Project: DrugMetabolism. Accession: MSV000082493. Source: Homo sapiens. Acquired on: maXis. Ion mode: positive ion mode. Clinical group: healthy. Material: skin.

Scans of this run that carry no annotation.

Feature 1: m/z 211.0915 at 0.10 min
strong (>30%): 105.029 149.058
medium (5-30%): 116.957 149.015 150.061 191.090
weak (<5%): 127.071 134.992 168.971 193.082

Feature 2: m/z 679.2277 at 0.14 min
strong (>30%): 337.107 365.137 366.143
medium (5-30%): 282.018 294.358 334.699 337.021 339.110 377.922 387.048 400.075 409.921 432.951 460.084 461.472 489.005 495.416 568.118

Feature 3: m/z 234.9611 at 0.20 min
strong (>30%): 234.963
medium (5-30%): 129.066 131.054 184.984 190.922 191.100 195.048 210.940 213.925 216.949 216.970 217.954 218.917 219.987 221.957 224.144 230.967 233.068

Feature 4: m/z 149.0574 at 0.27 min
strong (>30%): 149.057
medium (5-30%): 84.042 105.030 130.048
weak (<5%): 98.025 102.049 119.000 120.009 128.023 128.957 129.026 130.028 131.034 131.051 131.928 133.028 140.021 146.048

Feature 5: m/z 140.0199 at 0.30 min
strong (>30%): 93.039 97.062 112.044 113.011 121.036 128.021 135.047

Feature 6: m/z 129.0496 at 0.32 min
strong (>30%): 84.040 129.049
medium (5-30%): 101.014 110.970 114.022
weak (<5%): 112.090

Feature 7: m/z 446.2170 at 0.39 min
strong (>30%): 132.099
medium (5-30%): 86.091 133.103 136.056 149.051 169.047 204.107 227.069 233.086 234.081 272.108 295.201 297.089 333.053 333.178 380.061 385.231 429.170

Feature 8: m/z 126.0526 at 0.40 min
strong (>30%): 126.052
medium (5-30%): 81.035 84.955 111.028
weak (<5%): 115.959 124.077

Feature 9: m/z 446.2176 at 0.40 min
strong (>30%): 132.100
medium (5-30%): 86.093 133.103 149.059 233.079 244.000 245.989 268.107
weak (<5%): 152.055 209.085 215.032 232.063 234.066 302.910 303.113 365.112 390.039 429.113

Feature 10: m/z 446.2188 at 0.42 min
strong (>30%): 132.098
medium (5-30%): 86.054 86.091 133.105 149.055 176.107 214.861 234.087 235.124 243.092 264.120 274.031 274.892 337.011 338.084 354.095 372.970 378.002

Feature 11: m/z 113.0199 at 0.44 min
strong (>30%): 113.020
medium (5-30%): 90.944 100.940
weak (<5%): 81.031 88.947 95.044 108.951 111.017

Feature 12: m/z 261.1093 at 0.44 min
strong (>30%): 261.106
medium (5-30%): 86.086 148.053 156.983 161.013 183.970 189.025 190.003 192.098 208.051 229.035 229.079 243.098
